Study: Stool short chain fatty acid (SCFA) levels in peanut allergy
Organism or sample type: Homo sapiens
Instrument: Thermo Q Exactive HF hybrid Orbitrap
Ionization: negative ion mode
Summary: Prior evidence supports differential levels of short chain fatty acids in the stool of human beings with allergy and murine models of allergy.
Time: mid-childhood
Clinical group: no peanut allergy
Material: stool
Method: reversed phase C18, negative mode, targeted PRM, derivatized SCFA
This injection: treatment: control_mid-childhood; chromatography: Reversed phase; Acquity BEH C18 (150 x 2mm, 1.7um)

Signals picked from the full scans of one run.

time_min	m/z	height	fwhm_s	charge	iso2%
9.76	157.871	5.3e3	8	-	-
9.76	336.081	1.1e4	3	-	-
9.76	171.831	5.4e3	2	-	-
9.76	431.229	5.1e3	3	-	-
9.76	285.084	4.2e3	2	-	-
9.77	258.065	8.2e3	4	-	-
9.77	236.067	7.3e3	3	-	-
9.77	268.094	6.4e3	4	-	-
9.77	272.129	7.6e3	2	-	-
9.77	183.912	4.5e3	28	-	-
9.78	438.279	4.7e3	13	-	-
9.78	255.037	3.8e3	1	-	-
9.78	252.883	4.4e3	23	-	-
9.78	343.122	4.1e3	16	-	-
9.79	323.900	5.3e3	24	-	-
9.79	171.831	3.9e3	2	-	-
9.79	306.034	1.7e4	3	-	-
9.79	223.902	6.6e3	41	-	-
9.79	196.885	3.8e3	5	-	-
9.80	343.158	1.8e4	5	-	-
9.80	354.896	4.3e3	3	-	-
9.80	290.899	3.9e3	4	-	-
9.80	174.926	4.9e3	12	-	-
9.80	263.889	4.2e3	30	-	-
9.80	173.118	3.9e3	12	-	-
9.81	360.173	2.0e4	3	1	-
9.81	417.925	4.7e3	43	-	-
9.81	336.045	1.4e4	3	-	-
9.82	447.127	5.9e3	2	-	-
9.82	285.048	5.0e3	3	-	-
9.82	181.086	4.6e3	9	-	-
9.82	324.859	4.1e3	65	-	-
9.82	387.115	4.0e3	6	-	-
9.83	171.831	4.3e3	2	-	-
9.83	481.317	6.7e3	3	-	-
9.83	487.195	4.1e3	3	-	-
9.84	230.909	4.0e3	19	-	-
9.84	458.862	4.0e3	10	-	-
9.84	443.257	1.9e4	2	1	33
9.84	298.145	7.5e3	2	-	-
9.84	465.239	7.2e3	2	-	-
9.84	196.941	5.7e3	30	-	-
9.84	174.997	4.5e3	2	-	-
9.84	154.973	4.2e3	27	-	-
9.84	287.913	3.8e3	9	-	-
9.84	222.915	3.8e3	27	-	-
9.84	355.141	5.5e3	2	-	-
9.84	424.101	4.6e3	3	-	-
9.85	356.888	4.1e3	19	-	-
9.85	235.863	8.6e3	2	-	-
9.85	493.224	7.5e3	3	-	-
9.86	439.281	5.3e3	2	-	-
9.86	254.176	8.3e3	3	-	-
9.88	278.134	4.5e3	2	-	-
9.88	324.139	4.2e3	2	-	-
9.90	327.859	4.6e3	35	-	-
9.90	197.060	5.9e3	4	-	-
9.90	343.046	4.5e3	2	-	-
9.90	239.128	4.0e3	8	-	-
9.91	366.979	2.3e4	3	-	-
9.91	385.090	1.6e4	3	-	-
9.91	338.076	1.3e4	3	-	-
9.91	235.863	7.1e3	1	-	-
9.91	368.977	1.4e4	3	-	-
9.91	271.086	5.7e3	4	-	-
9.91	355.862	4.5e3	35	-	-
9.91	214.107	4.5e3	24	-	-
9.91	316.094	3.8e3	4	-	-
9.92	444.891	4.6e3	21	-	-
9.92	394.175	3.8e3	10	-	-
9.92	157.871	6.3e3	8	-	-
9.92	355.122	3.9e3	6	-	-
9.93	215.009	2.0e4	4	-	-
9.93	439.281	6.8e3	3	-	-
9.93	171.831	5.3e3	2	-	-
9.93	445.832	4.3e3	23	-	-
9.93	188.887	3.8e3	6	-	-
9.94	395.151	5.8e3	7	-	-
9.94	157.871	5.1e3	2	-	-
9.94	166.926	4.3e3	1	-	-
9.94	162.019	6.5e3	10	-	-
9.94	327.114	5.3e3	3	-	-
9.95	371.153	2.3e4	8	-	-
9.95	310.124	1.5e4	3	-	-
9.95	260.068	7.6e3	2	-	-
9.96	264.118	1.5e4	3	-	-
9.96	325.166	4.8e3	7	-	-
9.96	379.176	3.8e3	2	-	-
9.96	196.946	1.3e4	3	-	-
9.96	378.111	8.2e3	2	-	-
9.97	372.157	5.2e3	8	-	-
9.97	379.922	3.9e3	8	-	-
9.97	171.831	5.9e3	2	-	-
9.97	284.925	4.6e3	25	-	-
9.97	274.960	4.0e3	12	-	-
9.98	186.914	4.2e3	32	-	-
9.98	261.099	3.8e3	2	-	-
9.98	369.861	3.8e3	3	-	-
9.98	337.889	4.3e3	8	-	-
9.98	240.911	3.9e3	9	-	-
9.99	341.143	9.6e3	5	-	-
9.99	174.996	5.5e3	5	-	-
9.99	365.889	4.5e3	1	-	-
10.00	364.107	2.6e4	3	1	36
10.00	336.176	1.6e4	6	1	-
10.00	443.127	6.1e3	3	-	-
10.00	396.118	9.5e3	3	-	-
10.00	331.080	8.8e3	3	-	-
10.00	171.831	5.7e3	2	-	-
10.00	255.822	4.9e3	31	-	-
10.01	425.021	4.2e3	2	-	-
10.01	159.938	3.8e3	10	-	-
10.01	198.079	3.8e3	14	-	-
10.02	251.126	1.3e4	3	-	-
10.02	399.001	7.4e3	4	-	-
10.02	157.871	6.6e3	7	-	-
10.02	174.926	4.1e3	15	-	-
10.02	345.171	6.2e3	10	-	-
10.02	345.156	6.0e3	4	-	-
10.02	329.176	1.4e4	3	1	-
10.02	353.093	8.7e3	3	-	-
10.02	235.990	8.4e3	6	-	-
10.02	375.181	7.8e3	3	-	-
10.02	273.923	4.8e3	74	-	-
10.02	187.934	4.5e3	24	-	-
10.02	165.894	4.3e3	20	-	-
10.02	159.886	4.3e3	2	-	-
10.03	421.080	1.0e4	2	-	-
10.03	171.831	5.6e3	2	-	-
10.03	196.946	1.3e4	9	-	-
10.03	370.083	6.0e3	3	-	-
10.03	261.920	3.8e3	13	-	-
10.04	307.087	9.4e3	3	-	-
10.05	453.286	5.3e3	3	-	-
10.05	314.078	4.3e3	2	-	-
10.05	344.229	1.0e4	3	-	-
10.06	171.831	5.9e3	7	-	-
10.06	322.893	4.5e3	27	-	-
10.06	210.983	3.8e3	4	-	-
10.06	315.833	4.4e3	30	-	-
10.07	353.201	6.1e3	20	-	-
10.07	256.939	5.9e3	12	-	-
10.07	387.115	4.0e3	16	-	-
10.07	443.169	1.6e4	3	1	-
10.07	258.936	5.5e3	11	-	-
10.07	234.761	4.5e3	5	-	-
10.07	187.934	4.0e3	3	-	-
10.08	210.096	2.0e4	4	-	-
10.08	324.089	6.2e3	4	-	-
10.08	174.996	5.5e3	5	-	-
10.08	157.871	5.6e3	2	-	-
10.09	190.948	1.8e4	11	-	-
10.09	208.036	5.5e3	3	-	-
10.10	182.988	4.4e3	39	-	-
10.10	292.987	4.1e3	7	-	-
10.10	450.094	7.9e3	3	-	-
10.10	393.136	6.2e3	5	-	-
10.10	381.135	5.4e3	3	-	-
10.10	331.921	5.0e3	2	-	-
10.10	256.102	4.2e3	3	-	-
10.10	192.945	4.0e3	9	-	-
10.10	369.138	3.8e3	4	-	-
10.11	215.930	1.8e4	3	-	-
10.11	314.151	9.9e3	3	-	-
10.11	376.201	7.8e3	3	-	-
10.11	235.991	7.6e3	3	-	-
10.11	352.872	4.3e3	16	-	-
10.11	458.862	4.3e3	3	-	-
10.11	329.923	4.1e3	2	-	-
10.11	217.928	1.7e4	3	-	-
10.11	299.160	8.4e3	11	-	-
10.11	426.117	5.2e3	2	-	-
10.12	201.026	7.5e3	3	-	-
10.12	444.078	5.0e3	3	-	-
10.12	356.888	4.1e3	7	-	-
10.12	199.097	3.9e3	18	-	-
10.12	342.821	1.4e4	4	-	-
10.12	419.111	1.0e4	3	-	-
10.13	330.084	1.9e4	3	-	-
10.13	338.826	1.4e4	4	-	-
10.13	341.095	1.0e4	2	-	-
10.13	235.863	8.0e3	3	-	-
10.13	157.871	4.8e3	2	-	-
10.13	368.114	4.7e3	2	-	-
10.13	165.043	1.4e4	3	-	-
10.13	227.042	1.1e4	3	-	-
10.13	254.892	4.3e3	15	-	-
10.15	338.191	2.1e4	3	1	-
10.15	423.287	1.8e4	2	1	-
10.15	154.932	4.1e3	6	-	-
10.15	235.990	9.4e3	11	-	-
10.15	335.173	8.3e3	3	-	-
10.15	363.952	7.2e3	3	-	-
10.15	435.106	7.0e3	2	-	-
10.15	343.122	5.9e3	9	-	-
10.15	174.996	5.8e3	18	-	-
10.15	452.184	3.9e3	2	-	-
10.15	423.146	3.8e3	3	-	-
10.16	361.955	1.3e4	3	-	-
10.16	157.871	6.3e3	3	-	-
10.16	378.049	6.0e3	2	-	-
10.16	295.882	4.7e3	31	-	-
10.16	482.205	4.5e3	3	-	-
10.16	196.946	1.1e4	4	-	-
10.17	265.031	3.8e3	3	-	-
10.17	339.127	4.3e3	3	-	-
10.18	441.241	9.9e3	2	-	-
10.18	447.808	4.4e3	17	-	-
10.18	237.897	4.8e3	7	-	-
10.18	171.831	5.6e3	2	-	-
10.18	288.953	4.7e3	37	-	-
10.18	329.160	4.6e3	9	-	-
10.19	243.124	5.8e3	19	-	-
10.19	351.901	4.2e3	2	-	-
10.19	315.144	4.1e3	3	-	-
10.20	289.090	7.4e3	3	-	-
10.20	301.058	1.0e4	3	-	-
10.20	169.086	5.3e3	11	-	-
10.21	423.287	2.4e4	2	1	-
10.21	171.831	6.1e3	4	-	-
10.21	458.862	4.4e3	5	-	-
10.21	166.926	3.9e3	4	-	-
10.21	317.108	7.1e3	3	-	-
10.21	157.871	6.2e3	2	-	-
10.21	256.192	4.0e3	2	-	-
10.22	183.912	3.9e3	6	-	-
10.22	443.096	6.4e3	3	-	-
10.23	322.141	1.1e4	3	-	-
10.23	154.990	4.8e3	37	-	-
10.23	157.871	5.7e3	1	-	-
10.24	271.192	6.1e3	7	-	-
10.24	269.053	4.6e3	2	-	-
10.24	156.894	3.9e3	7	-	-
10.25	320.050	1.0e4	3	-	-
10.25	427.318	6.4e3	2	-	-
10.25	474.255	5.0e3	1	-	-
10.25	482.205	4.8e3	2	-	-
10.25	237.907	4.4e3	4	-	-
10.25	222.915	4.1e3	13	-	-
10.25	165.894	3.8e3	13	-	-
10.25	351.901	3.8e3	2	-	-
10.25	235.990	8.9e3	2	-	-
10.25	345.864	4.2e3	8	-	-
10.26	325.112	8.0e3	5	-	-
10.26	331.192	6.8e3	3	-	-
10.26	323.169	4.2e3	4	-	-
10.27	420.157	9.7e3	2	-	-
10.27	401.187	6.8e3	3	-	-
10.27	205.087	5.2e3	10	-	-
10.27	166.014	4.5e3	36	-	-
10.27	374.168	7.9e3	3	-	-
10.27	255.106	6.6e3	5	-	-
10.27	480.272	5.3e3	2	-	-
10.27	230.766	4.1e3	12	-	-
10.28	452.184	1.4e4	3	-	-
10.28	161.035	1.2e4	3	-	-
10.28	487.122	9.0e3	3	-	-
10.28	417.117	6.8e3	3	-	-
10.28	315.833	4.6e3	9	-	-
10.28	382.131	4.0e3	16	-	-
10.28	431.132	4.7e3	3	-	-
10.29	287.187	4.6e3	4	-	-
10.29	217.962	9.5e3	4	-	-
10.29	454.850	4.5e3	5	-	-
10.30	335.173	1.7e4	3	-	-
10.30	330.959	9.0e3	3	-	-
10.30	381.135	8.8e3	4	-	-
10.30	171.831	5.2e3	6	-	-
10.30	436.936	4.4e3	2	-	-
10.30	327.859	3.9e3	8	-	-
10.30	316.891	8.0e3	2	-	-
10.30	434.939	7.7e3	2	-	-
10.30	234.761	3.9e3	14	-	-
10.31	297.062	5.5e3	21	-	-
10.31	378.111	4.3e3	2	-	-
10.31	382.861	4.2e3	3	-	-
10.31	207.051	4.0e3	4	-	-
10.31	200.889	3.9e3	3	-	-
10.31	318.092	1.9e4	3	-	-
10.31	264.118	1.4e4	3	-	-
10.31	310.124	9.1e3	3	-	-
10.31	157.871	5.3e3	8	-	-
10.31	445.832	4.2e3	39	-	-
10.31	197.940	3.8e3	4	-	-
10.32	166.050	1.5e4	13	-	-
10.32	299.160	9.9e3	16	-	-
10.32	370.163	7.1e3	3	-	-
10.32	187.133	4.9e3	11	-	-
10.32	355.862	4.7e3	16	-	-
10.32	327.114	4.2e3	2	-	-
10.32	276.099	4.1e3	2	-	-
10.32	432.085	4.1e3	2	-	-
10.33	315.074	7.0e3	3	-	-
10.33	285.171	4.4e3	5	-	-
10.33	308.125	6.3e3	3	-	-
10.33	492.806	3.8e3	4	-	-
10.34	369.121	8.5e3	3	-	-
10.34	393.135	4.8e3	14	-	-
10.34	323.115	2.6e4	3	1	-
10.34	386.111	4.4e3	1	-	-
10.35	235.990	9.1e3	3	-	-
10.35	183.912	5.5e3	27	-	-
10.35	154.973	4.6e3	20	-	-
10.35	351.901	4.1e3	6	-	-
10.36	210.983	3.9e3	2	-	-
10.36	171.831	6.6e3	4	-	-
10.36	387.135	4.8e3	2	-	-
10.36	465.151	2.1e4	3	1	-
10.36	357.138	1.3e4	10	-	-
10.36	425.164	9.0e3	3	-	-
10.36	459.134	5.5e3	3	-	-
10.36	280.130	4.1e3	2	-	-
10.36	434.131	3.8e3	4	-	-
10.37	386.172	8.3e3	3	-	-
10.37	213.149	8.2e3	5	-	-
10.37	357.156	4.0e3	4	-	-
10.37	367.136	3.8e3	9	-	-
10.37	269.139	3.8e3	3	-	-
10.37	411.187	9.3e3	3	-	-
10.37	221.082	4.1e3	5	-	-
10.38	321.943	5.1e3	24	-	-
10.38	312.836	4.0e3	3	-	-
10.38	218.934	3.8e3	3	-	-
10.38	315.160	5.5e3	3	-	-
10.38	283.101	4.2e3	6	-	-
10.38	323.900	4.1e3	17	-	-
10.38	343.158	3.9e3	19	-	-
10.39	171.831	6.4e3	2	-	-
10.39	215.051	1.8e4	5	-	-
10.39	421.172	8.6e3	6	-	-
10.39	157.871	5.4e3	2	-	-
10.40	292.987	4.5e3	22	-	-
10.40	215.165	5.2e3	4	-	-
10.40	230.766	4.8e3	31	-	-
10.40	250.047	4.6e3	3	-	-
10.41	173.118	1.4e4	5	-	-
10.41	353.143	4.6e3	5	-	-
10.41	261.189	4.6e3	4	-	-
10.41	351.901	4.3e3	16	-	-
10.41	322.893	4.0e3	19	-	-
10.42	174.996	5.5e3	19	-	-
10.42	266.151	2.1e4	14	-	-
10.42	379.080	8.0e3	2	-	-
10.42	201.932	3.8e3	16	-	-
10.43	432.865	4.0e3	31	-	-
10.43	333.135	1.3e4	14	-	-
10.43	157.871	4.8e3	3	-	-
10.43	415.101	4.7e3	3	-	-
10.44	196.946	1.2e4	10	-	-
10.45	454.850	4.0e3	9	-	-
10.45	171.831	6.2e3	5	-	-
10.46	371.190	6.8e3	3	-	-
10.46	462.880	3.8e3	3	-	-
10.46	215.009	2.7e4	4	-	-
10.46	267.144	7.9e3	13	-	-
10.46	197.940	4.8e3	22	-	-
10.46	157.871	4.6e3	4	-	-
10.46	437.071	4.3e3	4	-	-
10.46	205.087	4.3e3	7	-	-
10.47	299.186	9.2e3	7	-	-
10.47	159.893	4.4e3	50	-	-
10.47	243.160	2.3e4	4	1	-
10.47	327.218	5.0e3	2	-	-
10.47	315.833	4.2e3	12	-	-
10.47	159.102	3.9e3	3	-	-
10.48	304.917	7.3e3	24	-	-
10.48	221.082	6.0e3	6	-	-
10.48	334.121	2.6e4	3	1	-
10.48	341.143	4.1e3	5	-	-
10.49	448.114	4.0e3	2	-	-
10.49	188.932	3.9e3	8	-	-
10.49	157.871	6.7e3	3	-	-
10.49	319.155	6.7e3	3	-	-
10.50	447.127	1.5e4	3	-	-
10.50	160.892	4.0e3	22	-	-
10.51	185.081	3.9e3	22	-	-
10.51	329.089	5.4e3	3	-	-
10.51	288.953	4.2e3	30	-	-
10.51	171.831	4.9e3	3	-	-
10.52	367.136	4.6e3	16	-	-
10.52	317.830	3.9e3	3	-	-
10.53	166.926	4.0e3	2	-	-
10.53	385.169	3.9e3	4	-	-
10.54	328.184	4.0e3	6	-	-
10.54	378.850	4.0e3	18	-	-
10.54	253.144	4.0e3	6	-	-
10.54	355.112	9.7e3	40	-	-
10.54	157.871	6.9e3	2	-	-
10.54	427.111	6.4e3	14	-	-
10.54	171.831	5.9e3	3	-	-
10.54	295.882	3.9e3	3	-	-
10.55	267.124	3.9e3	2	-	-
10.55	488.081	6.3e3	15	-	-
10.55	460.086	4.0e3	10	-	-
10.56	357.093	6.5e3	4	-	-
10.56	261.189	5.6e3	3	-	-
10.56	382.131	5.1e3	15	-	-
10.56	257.857	3.8e3	2	-	-
10.56	221.118	8.8e3	4	-	-
10.56	371.190	7.2e3	4	-	-
